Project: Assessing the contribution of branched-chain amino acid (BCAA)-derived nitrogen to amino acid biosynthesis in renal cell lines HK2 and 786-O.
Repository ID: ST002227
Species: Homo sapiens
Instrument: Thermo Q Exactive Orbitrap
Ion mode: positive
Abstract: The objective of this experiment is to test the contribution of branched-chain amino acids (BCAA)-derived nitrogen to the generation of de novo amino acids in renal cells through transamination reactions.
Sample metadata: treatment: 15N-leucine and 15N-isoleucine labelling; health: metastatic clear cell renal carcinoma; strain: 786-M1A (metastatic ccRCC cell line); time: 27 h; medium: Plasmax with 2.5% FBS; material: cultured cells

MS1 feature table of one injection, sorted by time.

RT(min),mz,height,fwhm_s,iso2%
4.90,179.127,8.7e4,24,-
4.90,430.070,8.4e4,56,-
4.95,204.086,3.5e5,28,-
4.95,222.096,1.5e5,26,-
4.97,244.078,8.1e5,63,-
4.97,139.050,1.8e5,13,-
4.97,186.076,1.8e5,23,-
4.99,136.075,9.2e5,51,-
4.99,224.112,1.1e5,20,-
5.01,205.067,1.4e5,19,-
5.01,250.064,1.1e5,20,-
5.01,322.153,9.6e4,50,-
5.01,186.112,9.4e4,46,-
5.03,138.055,4.0e5,22,-
5.03,130.065,3.5e5,27,-
5.03,158.084,1.9e5,5,-
5.03,175.086,1.8e5,6,-
5.03,221.091,1.7e5,4,-
5.03,191.081,1.2e5,13,-
5.03,188.096,8.2e4,19,-
5.05,132.080,5.2e5,18,-
5.05,409.186,1.7e5,12,-
5.05,212.084,1.6e5,30,-
5.05,127.050,1.5e5,37,-
5.05,214.120,1.2e5,38,-
5.05,218.092,1.2e5,22,-
5.05,160.075,1.0e5,18,-
5.05,218.110,8.4e4,84,-
5.08,146.060,9.1e5,19,-
5.08,249.060,7.7e5,20,-
5.08,98.984,6.2e5,12,-
5.08,118.065,5.2e5,22,-
5.08,144.080,4.5e5,20,-
5.08,289.053,3.0e5,27,-
5.08,170.060,2.3e5,20,-
5.08,355.024,1.8e5,24,-
5.08,223.096,1.3e5,81,-
5.08,443.228,1.2e5,13,-
5.08,460.148,1.2e5,18,-
5.08,139.086,1.2e5,35,-
5.08,398.173,9.0e4,12,-
5.08,533.093,8.6e4,15,-
5.10,416.184,3.9e5,14,-
5.10,105.074,2.8e5,118,-
5.10,445.164,2.2e5,20,-
5.10,143.072,1.2e5,19,-
5.12,206.094,2.5e5,18,-
5.12,243.052,2.4e5,22,-
5.12,188.079,1.8e5,20,-
5.12,475.132,1.7e5,18,-
5.12,531.096,8.3e4,17,-
5.14,250.050,4.8e5,81,-
5.14,246.123,2.4e5,19,-
5.14,315.158,2.4e5,23,-
5.14,246.094,2.3e5,14,-
5.14,205.089,2.1e5,18,-
5.14,180.044,1.7e5,86,-
5.14,275.103,1.7e5,36,-
5.14,188.063,1.2e5,10,-
5.14,228.082,1.1e5,28,-
5.16,104.107,1.4e5,8,-
5.16,144.102,1.2e5,13,-
5.16,212.063,8.9e4,24,-
5.16,188.091,8.5e4,35,-
5.16,215.125,8.1e4,4,-
5.18,98.984,6.2e5,45,-
5.18,86.060,4.4e5,119,-
5.18,189.067,9.4e4,15,-
5.18,270.180,9.0e4,58,-
5.22,306.254,1.1e5,77,-
5.24,432.067,9.1e4,54,-
5.33,142.165,1.0e5,17,-
5.33,215.139,8.1e4,23,-
5.35,217.068,2.7e5,23,-
5.35,112.050,2.1e5,24,-
5.35,266.074,1.9e5,17,-
5.35,145.097,1.0e5,54,-
5.35,129.077,9.6e4,64,-
5.37,309.203,2.5e5,29,-
5.37,129.102,2.1e5,36,-
5.37,168.946,1.4e5,35,-
5.44,125.107,1.6e5,93,-
5.46,142.153,1.2e5,18,-
5.46,144.927,1.0e5,35,-
5.46,316.187,9.0e4,44,-
5.46,112.070,8.4e4,71,-
5.48,128.143,7.6e5,6,-
5.48,148.096,3.8e5,33,-
5.50,274.909,1.2e5,21,-
5.55,155.117,9.9e4,86,-
5.57,203.052,8.9e4,15,-
5.59,127.139,1.0e6,6,-
5.59,129.146,1.5e5,8,-
5.61,245.082,9.8e4,23,-
5.63,364.341,1.5e5,83,-
5.63,118.099,9.4e4,10,-
5.63,129.127,8.8e4,10,-
5.65,335.157,2.6e5,151,-
5.65,142.122,2.5e5,160,-
5.65,315.158,1.7e5,18,-
5.65,202.042,1.5e5,14,-
5.65,276.064,9.2e4,9,-
5.65,160.096,9.1e4,24,-
5.65,230.139,8.3e4,36,-
5.65,247.226,8.1e4,17,-
5.67,194.117,3.9e5,152,-
5.67,164.066,1.2e5,72,-
5.67,109.101,9.9e4,74,-
5.67,448.080,9.8e4,18,-
5.67,172.152,9.0e4,37,-
5.70,116.070,4.8e5,8,-
5.70,173.092,2.7e5,54,-
5.70,174.038,1.2e5,6,-
5.70,118.092,9.4e4,17,-
5.70,126.125,8.8e4,10,-
5.72,126.151,2.7e5,5,-
5.72,446.083,2.1e5,23,-
5.72,84.064,1.8e5,101,-
5.72,210.092,1.4e5,18,-
5.72,261.144,1.1e5,12,-
5.74,203.139,2.5e5,22,-
5.74,395.355,9.1e4,8,-
5.74,105.042,8.3e4,9,-
5.76,126.131,6.3e5,9,-
5.76,159.112,5.4e5,23,-
5.76,212.084,2.8e5,31,-
5.76,257.074,1.9e5,14,-
5.76,162.050,1.9e5,20,-
5.76,556.440,1.3e5,23,-
5.76,126.119,1.2e5,19,-
5.78,126.129,1.8e5,10,-
5.78,117.067,1.7e5,8,-
5.78,342.201,1.6e5,23,-
5.78,185.128,1.2e5,71,-
5.78,143.081,1.2e5,92,-
5.78,404.300,1.2e5,24,-
5.78,96.081,1.1e5,17,-
5.78,123.040,1.1e5,99,-
5.78,188.175,1.1e5,54,-
5.80,356.217,8.5e5,20,-
5.80,444.086,2.1e5,24,-
5.80,126.174,2.0e5,20,-
5.80,300.201,1.2e5,85,-
5.80,189.123,8.7e4,18,-
5.82,127.133,3.4e5,18,-
5.82,191.110,2.8e5,120,-
5.82,118.090,2.6e5,22,-
5.82,298.096,1.3e5,22,-
5.82,225.123,1.0e5,8,-
5.82,237.169,9.4e4,37,-
5.82,118.051,9.1e4,18,-
5.82,166.143,8.2e4,73,-
5.84,454.133,3.9e5,20,-
5.84,452.136,3.2e5,22,-
5.84,79.125,3.1e5,18,-
5.84,118.083,2.0e5,9,-
5.84,158.081,1.7e5,61,-
5.84,262.123,1.5e5,14,-
5.84,212.080,1.3e5,23,-
5.84,283.164,1.3e5,33,-
5.84,538.162,1.3e5,86,-
5.84,118.080,1.2e5,13,-
5.84,120.086,1.2e5,33,-
5.84,228.058,1.1e5,11,-
5.84,212.064,1.1e5,34,-
5.84,366.283,9.3e4,20,-
5.84,313.190,8.2e4,14,-
5.87,195.087,6.4e5,57,-
5.87,170.099,3.1e5,19,-
5.87,193.094,2.4e5,41,-
5.87,306.180,2.3e5,29,-
5.87,357.221,1.6e5,13,-
5.87,158.117,1.0e5,11,-
5.87,159.065,9.0e4,13,-
5.89,288.252,1.1e6,130,-
5.89,126.140,5.4e5,20,-
5.89,126.152,2.6e5,9,-
5.89,126.098,2.0e5,16,-
5.89,126.148,1.6e5,22,-
5.89,275.257,1.4e5,82,-
5.89,302.147,1.3e5,16,-
5.89,260.127,1.2e5,23,-
5.89,337.223,1.2e5,15,-
5.89,129.077,1.0e5,6,-
5.89,154.086,9.1e4,28,-
5.91,172.116,6.2e5,221,-
5.91,126.142,2.9e5,19,-
5.91,103.124,2.4e5,18,-
5.91,228.122,1.8e5,24,-
5.91,126.146,1.4e5,19,-
5.91,126.127,1.3e5,16,-
5.91,224.128,1.2e5,14,-
5.91,508.345,1.2e5,16,-
5.91,244.117,1.1e5,24,-
5.91,261.159,1.1e5,8,-
5.91,456.130,1.1e5,18,-
5.91,142.086,1.0e5,83,-
5.91,286.017,9.2e4,13,-
5.93,98.984,6.3e5,16,-
5.93,128.140,6.3e5,20,-
5.93,126.131,5.2e5,16,-
5.93,126.132,4.7e5,11,-
5.93,175.057,3.3e5,11,-
5.93,126.175,2.4e5,14,-
5.93,213.094,2.1e5,29,-
5.93,262.143,1.8e5,92,-
5.93,257.149,1.8e5,90,-
5.93,240.170,1.6e5,60,-
5.93,198.112,1.6e5,31,-
5.93,264.159,1.5e5,91,-
5.93,89.059,1.5e5,96,-
5.93,245.149,1.3e5,5,-
5.93,204.113,1.1e5,9,-
5.93,172.169,9.7e4,14,-
5.93,142.117,9.2e4,40,-
5.93,247.226,8.1e4,11,-
5.95,261.120,1.0e6,150,-
5.95,88.075,6.8e5,67,-
5.95,157.170,5.8e5,135,-
5.95,126.151,4.6e5,6,-
5.95,196.080,4.3e5,30,-
5.95,126.120,2.9e5,6,-
5.95,260.221,2.2e5,38,-
5.95,412.350,2.0e5,23,-
5.95,89.071,1.8e5,90,-
5.95,109.076,9.4e4,11,-
5.95,344.227,9.2e4,8,-
5.95,133.086,9.0e4,8,-
5.95,600.466,8.7e4,81,-
5.97,164.136,2.1e5,16,-
5.97,138.066,2.0e5,13,-
5.97,388.226,1.5e5,15,-
5.97,129.102,1.1e5,6,-
5.97,383.217,9.8e4,95,-
5.97,156.102,9.7e4,24,-
5.97,143.106,8.4e4,6,-
5.99,344.315,1.1e5,11,-
5.99,228.268,1.1e5,28,-
5.99,260.185,1.0e5,6,-
5.99,179.127,8.3e4,6,-
6.01,318.154,8.7e4,34,-
6.03,136.075,9.6e5,72,-
6.03,80.948,1.9e5,23,-
6.03,292.035,1.5e5,23,-
6.03,584.471,1.1e5,8,-
6.05,614.482,1.1e5,86,-
6.05,168.123,1.1e5,5,-
6.05,366.050,8.2e4,9,-
6.08,428.238,1.5e5,5,-
6.10,117.081,2.4e5,7,-
6.10,300.201,1.6e5,5,-
6.10,507.349,8.3e4,7,-
6.12,116.036,1.1e6,9,-
6.12,116.103,8.9e5,7,-
6.12,152.128,2.1e5,106,-
6.14,297.079,2.3e5,6,-
6.14,306.180,2.2e5,10,-
6.16,192.074,1.9e5,6,-
6.16,170.096,1.5e5,9,-
6.16,85.047,9.5e4,23,-
6.18,442.070,7.3e5,29,-
6.18,114.128,3.5e5,21,-
6.18,446.065,2.5e5,25,-
6.20,117.076,8.9e5,26,-
6.20,217.993,1.8e5,20,-
6.22,250.050,2.7e5,7,-
6.24,244.094,6.6e5,44,-
6.24,329.153,3.3e5,16,-
6.24,428.238,8.7e4,9,-
6.26,328.162,7.5e5,23,-
6.26,498.279,2.3e5,14,-
6.28,232.130,4.6e5,19,-
6.28,119.078,3.3e5,14,-
6.28,300.201,1.3e5,10,-
6.30,333.055,3.1e5,19,-
6.30,161.031,1.3e5,20,-
6.30,94.065,1.1e5,25,-
6.30,91.988,9.3e4,26,-
6.32,444.068,6.2e5,29,-
6.32,154.026,3.3e5,12,-
6.32,90.091,2.9e5,22,-
6.32,200.007,8.4e4,14,-
6.35,253.115,7.6e5,16,-
6.35,158.094,5.5e5,29,-
6.35,355.037,2.3e5,7,-
6.35,108.081,2.1e5,6,-
6.37,198.089,3.7e5,6,-
6.37,335.052,8.5e4,14,-
6.39,116.086,8.9e5,19,-
6.39,328.154,4.1e5,20,-
6.39,116.097,2.9e5,14,-
6.39,116.050,2.9e5,9,-
6.39,254.112,1.2e5,15,-
6.41,88.075,6.2e5,21,-
6.41,116.093,5.2e5,15,-
6.41,364.341,9.9e4,36,-
6.43,98.984,5.5e5,19,-
6.43,116.091,4.0e5,24,-
6.43,116.089,3.4e5,21,-
6.43,355.205,2.6e5,13,-
6.43,277.948,2.0e5,25,-
6.43,614.482,1.2e5,15,-
6.45,80.948,3.1e5,20,-
6.45,275.951,3.1e5,15,-
6.45,526.430,2.4e5,53,-
6.45,282.119,1.9e5,16,-
6.45,253.969,1.3e5,11,-
6.47,116.038,9.0e5,4,-
6.47,98.060,2.7e5,16,-
6.49,276.195,3.6e5,22,-
6.49,400.243,2.1e5,14,-
6.49,127.140,2.0e5,5,-
6.51,98.984,5.7e5,5,-
6.51,329.014,9.2e4,10,-
6.51,392.287,9.1e4,27,-
6.53,113.107,3.1e5,16,-
6.53,452.393,2.1e5,23,-
6.53,316.284,1.9e5,31,-
6.53,253.179,1.8e5,30,-
6.53,128.070,1.5e5,18,-
6.53,118.122,1.5e5,11,-
6.53,262.143,1.4e5,25,-
6.53,540.446,1.4e5,7,-
6.53,117.090,1.3e5,6,-
6.53,155.046,1.3e5,11,-
6.53,97.039,1.3e5,10,-
6.55,610.182,2.7e5,14,-
6.55,206.102,2.0e5,11,-
6.55,138.066,1.9e5,5,-
6.55,82.945,1.8e5,31,-
6.55,123.055,1.7e5,22,-
6.55,256.820,1.3e5,11,-
6.55,139.015,1.2e5,6,-
6.55,173.092,8.9e4,19,-
6.58,172.096,2.0e5,32,-
6.58,538.162,1.6e5,8,-
6.58,128.143,1.6e5,20,-
6.58,174.992,1.6e5,24,-
6.58,314.778,1.3e5,16,-
6.58,257.149,1.3e5,14,-
6.58,260.221,1.3e5,11,-
6.58,228.122,1.1e5,6,-
6.60,114.066,2.3e5,5,-
6.60,158.081,2.0e5,11,-
6.60,212.128,1.8e5,11,-
6.60,125.071,1.6e5,23,-
6.60,350.326,1.6e5,30,-
6.60,190.049,1.1e5,24,-
6.60,79.021,1.0e5,27,-
6.62,212.084,2.7e5,22,-
6.62,188.070,2.4e5,9,-
6.62,204.086,1.8e5,15,-
6.62,193.133,1.5e5,34,-
6.62,336.310,1.3e5,22,-
6.62,202.180,1.2e5,24,-
6.62,198.862,1.1e5,19,-
6.64,212.086,2.5e5,15,-
6.64,212.104,2.3e5,17,-
6.64,313.175,2.0e5,25,-
6.64,280.165,2.0e5,14,-
6.64,212.080,1.2e5,15,-
6.64,151.032,1.0e5,14,-
6.64,228.268,9.9e4,24,-
6.64,209.987,9.2e4,27,-
6.64,237.195,9.1e4,6,-
6.66,88.075,3.9e5,10,-
6.66,212.105,2.8e5,20,-
6.66,116.143,2.3e5,13,-
6.66,215.094,1.4e5,28,-
6.66,177.054,1.3e5,29,-
6.66,165.113,1.3e5,26,-
6.66,284.098,1.2e5,16,-
6.66,308.090,1.1e5,18,-
6.66,300.201,1.1e5,11,-
6.66,451.008,1.1e5,14,-
6.66,212.065,1.0e5,11,-
6.66,306.180,1.0e5,15,-
6.66,115.075,9.5e4,10,-
6.66,158.981,8.4e4,15,-
6.66,206.146,8.3e4,10,-
6.66,223.096,8.2e4,22,-
6.68,98.984,5.4e5,17,-
6.68,152.128,1.2e5,29,-
6.68,166.143,9.2e4,14,-
6.68,665.017,8.5e4,23,-
6.70,116.067,2.3e5,8,-
6.70,220.182,1.7e5,29,-
6.70,256.165,1.4e5,27,-
6.70,341.008,1.2e5,15,-
6.70,337.050,1.0e5,6,-
6.70,212.125,1.0e5,14,-
6.70,261.090,9.4e4,11,-
6.72,204.123,8.0e5,6,-
6.72,198.010,4.1e5,49,-
6.72,114.127,2.8e5,17,-
6.72,200.007,1.6e5,26,-
6.72,133.099,8.5e4,8,-
6.72,148.096,8.4e4,14,-
6.72,109.065,8.4e4,14,-
6.74,185.128,1.7e5,15,-
